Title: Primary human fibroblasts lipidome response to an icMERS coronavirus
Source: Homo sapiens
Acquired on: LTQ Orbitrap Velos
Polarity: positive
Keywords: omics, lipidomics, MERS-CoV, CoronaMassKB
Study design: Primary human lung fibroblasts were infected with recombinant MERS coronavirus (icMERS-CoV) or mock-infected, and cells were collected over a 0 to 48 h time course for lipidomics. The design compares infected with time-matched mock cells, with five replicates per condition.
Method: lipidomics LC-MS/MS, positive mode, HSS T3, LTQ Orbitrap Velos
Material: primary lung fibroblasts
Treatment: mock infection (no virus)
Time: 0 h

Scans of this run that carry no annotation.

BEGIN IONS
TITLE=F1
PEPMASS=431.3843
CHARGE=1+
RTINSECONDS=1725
95.0851 5
127.1376 4
132.0777 3
163.1227 12
164.1888 12
173.1980 23
174.1351 24
175.1623 8
178.1973 4
182.2177 8
191.1631 7
192.1856 7
194.1464 10
199.2337 12
209.0671 16
210.2380 5
211.1462 9
226.1881 7
227.2046 20
228.2261 63
229.2184 59
244.2673 86
245.2285 100
246.2177 5
311.3748 7
318.9987 5
320.9532 21
322.9537 11
341.4197 4
350.4349 7
369.4078 5
372.3674 6
377.3480 7
387.3375 9
414.4483 12
415.3699 27
END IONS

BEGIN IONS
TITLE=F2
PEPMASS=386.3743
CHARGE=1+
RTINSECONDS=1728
137.0879 4
142.1062 8
163.0511 5
175.1575 4
212.1872 4
214.0787 5
217.1915 10
218.1731 7
243.1830 5
245.2596 6
247.2769 4
256.2859 4
259.2448 7
269.1909 12
271.0960 5
285.0124 5
286.3497 5
287.3526 5
294.1790 6
297.3473 6
299.1078 4
301.3179 8
313.3397 9
314.3749 9
326.3823 25
327.2732 6
329.2821 11
330.3209 15
331.1660 8
341.3351 33
342.3219 4
351.1680 9
354.2595 6
368.3589 100
369.3881 80
377.8015 6
END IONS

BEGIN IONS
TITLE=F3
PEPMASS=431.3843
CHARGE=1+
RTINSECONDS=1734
95.0853 4
98.9840 36
109.1012 5
123.1168 5
125.9106 2
163.1473 3
175.1480 3
181.1589 3
208.9527 10
210.9487 3
228.1947 3
311.2944 100
312.2977 52
336.3796 2
374.3418 2
END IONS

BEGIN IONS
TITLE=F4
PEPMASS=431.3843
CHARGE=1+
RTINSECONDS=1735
95.1074 3
107.0567 2
109.0418 2
131.0619 3
149.0099 4
163.0903 12
173.0581 18
175.0726 7
181.1023 8
191.0869 5
193.0900 7
198.0935 12
208.1107 2
209.0808 11
211.1793 5
226.1336 8
227.1117 14
228.1425 54
229.2152 4
244.1032 100
245.0896 5
272.2106 5
273.1723 2
311.2883 18
312.3189 6
320.9291 3
340.2978 4
386.1653 5
413.3358 4
END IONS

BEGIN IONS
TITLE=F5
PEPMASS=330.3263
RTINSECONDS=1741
244.8894 2
268.2736 14
270.2844 14
312.2524 43
313.3140 100
END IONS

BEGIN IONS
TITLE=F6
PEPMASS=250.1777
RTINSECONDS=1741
104.0033 1
108.8834 1
132.1387 1
141.9600 1
144.9270 1
161.0427 1
164.9209 3
196.2114 1
223.9762 2
232.0754 3
241.9874 13
250.1776 100
END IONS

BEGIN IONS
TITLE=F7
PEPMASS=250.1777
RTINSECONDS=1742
95.1040 4
108.1007 12
110.0878 10
118.1172 12
119.0202 31
123.1502 15
124.0604 3
126.1337 16
128.8586 4
132.0870 55
133.1195 36
134.1032 5
137.1452 9
161.0609 11
162.1060 13
163.1171 16
164.9427 21
166.0599 12
174.9422 8
190.1856 17
190.9344 4
192.1617 7
194.0571 25
204.2499 5
207.1838 2
215.0317 19
222.2233 15
232.1818 100
233.1892 64
242.1567 31
END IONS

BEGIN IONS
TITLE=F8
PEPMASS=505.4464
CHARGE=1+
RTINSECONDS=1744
239.2007 3
281.1636 29
351.4062 4
393.3745 100
487.4530 4
488.4206 4
END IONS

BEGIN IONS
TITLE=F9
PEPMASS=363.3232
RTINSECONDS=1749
83.1185 4
95.0902 9
99.1137 7
123.0843 6
133.0358 6
136.9966 11
147.0792 4
148.9989 17
153.0529 5
154.0812 4
163.0639 3
195.0984 32
205.1937 7
233.1228 6
243.2579 4
247.1088 45
251.2640 100
252.1748 8
261.2322 8
265.1609 6
270.2446 4
275.2691 5
278.2332 4
278.9518 5
287.2407 4
291.3171 5
303.1598 9
304.0701 8
307.2068 36
317.3279 27
323.0965 5
327.1547 12
328.1966 4
345.2939 84
346.3899 10
360.4211 4
END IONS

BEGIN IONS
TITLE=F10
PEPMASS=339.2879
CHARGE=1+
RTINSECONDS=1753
81.0309 2
85.0642 3
95.0069 9
97.1101 4
109.1477 7
123.0884 2
125.1508 5
137.0992 3
153.0884 4
157.1522 4
163.0726 6
170.1150 3
177.1830 4
179.1980 4
181.1570 2
183.1936 2
195.1591 5
205.1927 3
213.1777 4
219.2263 5
224.9607 2
239.2219 4
254.1856 2
265.2658 3
275.2744 2
278.2293 2
279.2445 7
281.2545 4
283.2513 5
296.3360 5
297.2838 4
298.3341 2
303.3503 19
307.3394 3
311.3336 4
321.3267 100
END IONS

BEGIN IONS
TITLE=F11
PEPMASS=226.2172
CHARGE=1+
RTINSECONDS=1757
72.0827 14
83.0256 8
86.1128 21
95.0970 4
99.0978 3
100.1248 10
126.0979 3
127.0985 5
136.0822 12
138.1670 5
140.0225 10
141.1768 13
151.9870 7
155.0896 10
156.1646 6
162.9510 3
166.0813 15
168.1601 18
169.1848 2
170.1949 2
180.0388 18
184.2314 4
191.1236 3
192.1452 5
199.2455 3
199.9523 6
208.2369 100
209.1441 10
END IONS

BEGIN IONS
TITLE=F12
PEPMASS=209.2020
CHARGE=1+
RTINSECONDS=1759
86.0690 2
99.0224 7
110.8860 7
123.1566 3
125.0646 5
135.0717 7
138.0956 10
139.1107 3
150.1484 9
151.1010 15
153.1813 4
163.1284 20
166.1700 7
168.1066 7
177.1598 3
181.1928 11
182.2295 31
191.1737 100
END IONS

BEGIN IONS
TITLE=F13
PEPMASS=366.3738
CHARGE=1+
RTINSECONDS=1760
114.0233 4
123.0416 5
151.1451 4
156.1570 7
170.2088 6
184.1106 16
198.1802 23
212.1249 49
213.0883 7
226.2267 76
236.2526 5
240.1847 79
254.1869 81
264.2675 7
268.3213 94
269.3385 5
279.1602 8
282.3427 70
283.3241 6
291.1455 4
292.3192 6
296.2640 100
301.1411 4
306.2332 8
307.1614 8
309.1395 47
310.3099 61
324.2577 17
330.3613 6
331.2701 5
338.4003 6
339.3568 4
340.1530 20
348.3157 71
349.3289 26
366.3722 52
END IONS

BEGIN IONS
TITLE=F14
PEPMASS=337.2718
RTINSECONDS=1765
81.0473 2
97.0860 6
109.0907 3
111.1447 3
123.1608 7
133.0144 3
137.0951 9
147.0988 4
151.1407 3
153.1024 4
165.1489 6
169.0834 5
175.1551 4
179.1772 4
183.2142 4
195.1265 3
207.1364 7
211.2603 4
221.2297 4
235.2906 6
239.1678 4
241.2262 3
252.9504 7
277.2817 3
279.1368 5
281.3345 6
291.1302 3
292.2827 3
293.2681 3
306.2860 9
307.3107 100
309.2670 5
315.6764 3
319.3852 87
320.3972 3
321.3260 3
END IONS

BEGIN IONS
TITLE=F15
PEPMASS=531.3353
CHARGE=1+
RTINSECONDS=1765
120.0640 2
253.0563 2
255.1622 2
283.8643 2
309.1610 14
316.3610 2
326.2091 2
377.3044 5
401.1835 2
419.1974 9
441.2556 10
443.2308 3
446.3593 4
475.2609 100
478.3477 2
END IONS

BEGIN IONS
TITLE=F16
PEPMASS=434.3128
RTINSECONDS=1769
153.0864 8
169.1119 11
211.1186 6
215.2500 3
221.0793 4
237.2331 5
275.0847 3
279.3365 4
289.3527 4
315.1887 4
317.2890 4
320.3253 3
320.9886 21
323.0358 33
325.2070 7
331.3230 5
336.3092 5
346.7431 4
348.8847 16
350.0489 17
359.8323 4
374.3520 17
376.4041 14
377.4420 12
388.3052 5
389.3705 5
390.3474 10
392.4364 6
393.1877 5
398.4737 13
399.3640 12
408.9902 6
416.3278 100
417.4388 40
425.6678 6
426.2979 4
END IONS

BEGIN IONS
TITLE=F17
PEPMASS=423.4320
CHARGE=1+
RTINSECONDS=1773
140.0033 100
140.9128 3
281.3328 2
349.3862 13
367.3072 7
377.3430 23
378.3278 8
387.3977 4
405.3452 44
406.3607 8
END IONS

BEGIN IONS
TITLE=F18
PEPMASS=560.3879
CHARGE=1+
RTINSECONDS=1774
236.1783 8
293.9181 9
321.3006 10
322.3531 10
331.0872 7
352.2103 9
375.3148 8
401.4678 8
407.2586 10
432.1815 10
433.2667 12
441.1851 14
447.8230 21
448.5443 14
473.2686 13
475.2886 28
476.0216 11
479.1157 9
482.3303 20
497.3580 25
498.4866 7
499.1621 14
500.8391 13
501.4917 28
502.3746 18
503.5745 14
515.3636 44
516.4468 19
517.5823 7
524.5018 22
525.4617 16
527.3302 11
528.2176 7
529.8010 10
542.5961 100
543.5707 75
END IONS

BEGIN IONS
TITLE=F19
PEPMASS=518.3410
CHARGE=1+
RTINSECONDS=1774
117.0698 2
361.1564 14
417.2188 100
473.2814 55
END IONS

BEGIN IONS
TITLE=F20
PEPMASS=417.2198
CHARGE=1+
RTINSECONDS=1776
128.9533 3
251.0468 9
263.0465 48
305.0937 80
307.1092 17
319.1093 22
361.1562 100
363.1720 6
417.2190 25
END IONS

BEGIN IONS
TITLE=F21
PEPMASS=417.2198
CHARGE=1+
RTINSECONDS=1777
305.2176 4
319.1464 6
361.2282 100
362.3912 6
363.2284 15
372.4611 2
375.2787 10
399.3620 15
END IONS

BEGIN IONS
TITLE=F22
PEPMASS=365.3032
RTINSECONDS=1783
95.1091 4
109.0566 8
110.9839 17
123.0323 11
125.1697 4
137.0776 3
149.1885 2
151.1685 5
165.1814 8
179.1898 6
181.1191 3
193.0833 3
207.1776 4
223.2526 3
239.1306 2
243.2217 5
251.2333 3
261.2358 3
263.2857 4
267.2719 5
277.2744 20
281.1656 3
283.3213 2
291.2949 8
293.3258 3
305.3816 9
307.3475 25
308.2595 3
319.2332 7
321.2599 6
322.1944 5
323.3313 8
329.3901 11
337.3046 2
347.3307 100
348.2570 4
END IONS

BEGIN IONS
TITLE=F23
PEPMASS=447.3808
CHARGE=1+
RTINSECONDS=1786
85.1020 15
99.0389 12
137.0430 4
141.1190 38
149.0448 15
151.0875 4
165.0634 4
167.1645 7
181.0076 5
209.1746 5
226.1714 6
227.1430 7
251.2189 4
263.0386 4
289.2738 41
293.1091 4
299.2249 6
307.1767 23
317.2177 4
325.2555 4
341.3546 4
343.1722 5
361.3067 6
362.0991 4
363.1374 6
377.4307 4
385.3105 5
386.7432 4
387.4243 6
389.4168 25
401.4358 6
411.4118 6
429.4154 100
430.4355 32
431.2460 45
439.0072 7
END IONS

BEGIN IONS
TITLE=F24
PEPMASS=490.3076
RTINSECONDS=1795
141.0651 7
223.1856 9
236.2625 11
252.2068 20
258.0196 10
263.2902 6
270.3167 12
355.2411 13
361.4232 11
364.2833 7
368.3484 7
371.2178 8
384.0234 21
388.3157 12
392.2807 7
395.3428 11
399.3561 18
401.8940 19
406.4397 7
408.9956 9
416.2902 12
417.3358 17
427.2744 18
429.1403 15
430.2902 27
431.6613 44
434.3947 36
445.4048 27
446.2432 7
447.3261 13
448.2478 6
454.6514 22
455.4022 23
473.4204 100
474.2961 14
481.5013 91
END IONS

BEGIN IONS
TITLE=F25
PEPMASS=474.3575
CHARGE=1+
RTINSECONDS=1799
102.1280 2
109.1012 3
139.0750 4
140.0789 2
149.1325 4
150.1358 2
151.1479 6
152.1517 2
167.1432 2
195.1380 100
196.1414 72
332.1965 3
362.1600 3
363.1629 5
418.2223 4
419.2256 14
END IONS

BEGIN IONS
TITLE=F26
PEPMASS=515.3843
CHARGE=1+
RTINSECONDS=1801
109.0895 7
151.1648 7
191.1032 12
229.0702 8
295.1400 12
297.3253 14
329.2691 17
339.2631 8
385.3322 17
393.0233 10
403.7680 17
411.4382 7
412.9633 24
424.4202 13
427.1986 26
429.0353 9
430.3820 10
431.1896 9
434.4523 10
441.4005 10
451.5185 8
452.4483 11
455.3348 41
457.1699 49
459.3440 62
466.3339 10
468.3098 10
469.6767 25
471.3593 11
485.2767 10
489.1724 7
490.0058 16
497.5271 100
498.4745 75
501.5028 8
506.5107 12
END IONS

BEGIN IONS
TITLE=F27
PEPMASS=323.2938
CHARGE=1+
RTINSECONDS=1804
95.1207 5
97.0572 5
109.0493 9
111.1039 4
113.1156 5
123.0606 10
125.1612 5
135.1769 3
137.1239 9
139.1818 5
141.1277 3
153.1895 4
155.1938 2
165.2143 8
169.1403 4
179.1823 11
193.2361 4
197.1810 6
205.2089 3
207.1976 10
211.2423 6
221.2242 5
225.1782 7
235.2693 4
239.2695 5
245.1818 2
249.2600 6
267.2635 7
279.1407 3
287.3547 11
291.3518 2
305.3153 100
306.2430 5
END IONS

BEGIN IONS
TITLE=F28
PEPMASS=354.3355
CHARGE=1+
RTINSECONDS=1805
88.0450 7
103.0513 3
175.1013 4
294.3334 4
295.3190 6
312.3088 3
318.2876 3
326.4042 20
336.3314 100
337.2824 4
END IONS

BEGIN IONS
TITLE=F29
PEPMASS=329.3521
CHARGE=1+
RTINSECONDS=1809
95.8598 10
98.9839 100
99.8573 7
119.1606 7
124.9417 8
128.9531 13
156.1748 48
157.1769 15
168.0485 9
174.9919 12
175.0755 28
184.2056 13
187.1129 10
203.1430 11
212.2373 39
213.2405 25
217.0500 25
226.8861 19
228.2014 8
241.7711 8
273.1119 64
284.2066 8
300.0966 9
301.3284 89
307.0723 9
310.3509 15
311.1637 24
311.3148 48
END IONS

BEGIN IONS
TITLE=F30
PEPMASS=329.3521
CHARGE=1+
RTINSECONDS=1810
85.0914 4
97.0383 4
111.0733 3
125.1429 3
135.1262 7
137.1285 8
142.0711 4
156.1863 3
175.0632 15
177.0086 7
187.1139 2
189.1848 3
190.1428 4
191.1417 5
197.1140 4
203.2318 19
205.1548 3
209.1364 13
217.2451 18
231.2303 2
239.1702 7
243.8903 5
245.2726 13
251.0247 33
253.0096 80
254.1969 6
255.2327 6
268.3265 5
271.3021 3
273.1968 52
285.2286 4
295.2534 4
297.1883 4
300.2973 6
311.3732 100
312.3264 14
END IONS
